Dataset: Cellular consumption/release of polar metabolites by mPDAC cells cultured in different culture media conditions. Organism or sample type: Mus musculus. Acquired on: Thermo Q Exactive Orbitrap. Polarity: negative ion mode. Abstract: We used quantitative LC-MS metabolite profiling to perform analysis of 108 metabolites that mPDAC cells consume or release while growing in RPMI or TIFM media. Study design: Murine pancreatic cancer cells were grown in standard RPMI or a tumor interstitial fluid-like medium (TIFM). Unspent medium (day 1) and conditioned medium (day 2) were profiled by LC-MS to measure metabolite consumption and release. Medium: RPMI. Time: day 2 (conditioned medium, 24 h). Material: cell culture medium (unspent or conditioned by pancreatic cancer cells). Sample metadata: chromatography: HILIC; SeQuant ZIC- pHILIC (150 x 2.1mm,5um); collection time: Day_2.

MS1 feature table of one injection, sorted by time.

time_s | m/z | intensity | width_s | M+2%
167 | 235.955 | 1.3e5 | 31 | -
167 | 88.005 | 3.3e4 | 56 | -
167 | 242.009 | 2.0e4 | 11 | -
168 | 147.013 | 6.9e4 | 16 | -
168 | 171.014 | 3.2e4 | 16 | -
169 | 192.913 | 1.3e5 | 47 | -
169 | 102.057 | 5.3e4 | 47 | -
169 | 157.052 | 4.0e4 | 18 | -
170 | 91.023 | 6.8e4 | 15 | -
170 | 99.009 | 3.1e4 | 15 | -
170 | 337.901 | 2.7e4 | 24 | -
170 | 313.933 | 2.1e4 | 18 | -
171 | 350.863 | 6.7e4 | 30 | -
171 | 545.028 | 5.2e4 | 18 | -
171 | 137.025 | 2.8e4 | 28 | -
171 | 307.122 | 2.6e4 | 16 | -
173 | 76.971 | 1.2e5 | 10 | -
173 | 139.065 | 6.9e4 | 16 | -
173 | 270.891 | 3.3e4 | 38 | -
173 | 294.906 | 2.1e4 | 41 | -
174 | 254.884 | 6.7e4 | 36 | -
175 | 231.089 | 6.5e4 | 19 | -
175 | 398.876 | 2.9e4 | 21 | -
175 | 290.896 | 2.1e4 | 30 | -
176 | 414.879 | 2.8e4 | 38 | -
177 | 115.041 | 8.4e4 | 18 | -
177 | 178.052 | 3.5e4 | 12 | -
177 | 194.941 | 2.1e4 | 35 | -
177 | 233.926 | 1.9e4 | 34 | -
179 | 76.970 | 1.1e5 | 5 | -
179 | 252.886 | 6.0e4 | 39 | -
180 | 196.905 | 1.0e5 | 46 | -
180 | 185.047 | 3.9e4 | 16 | -
180 | 94.978 | 3.3e4 | 28 | -
180 | 485.137 | 2.5e4 | 30 | -
181 | 274.882 | 4.9e4 | 40 | -
181 | 424.033 | 2.6e4 | 6 | -
181 | 194.057 | 2.0e4 | 24 | -
184 | 553.830 | 1.9e4 | 10 | -
185 | 196.912 | 3.5e4 | 46 | -
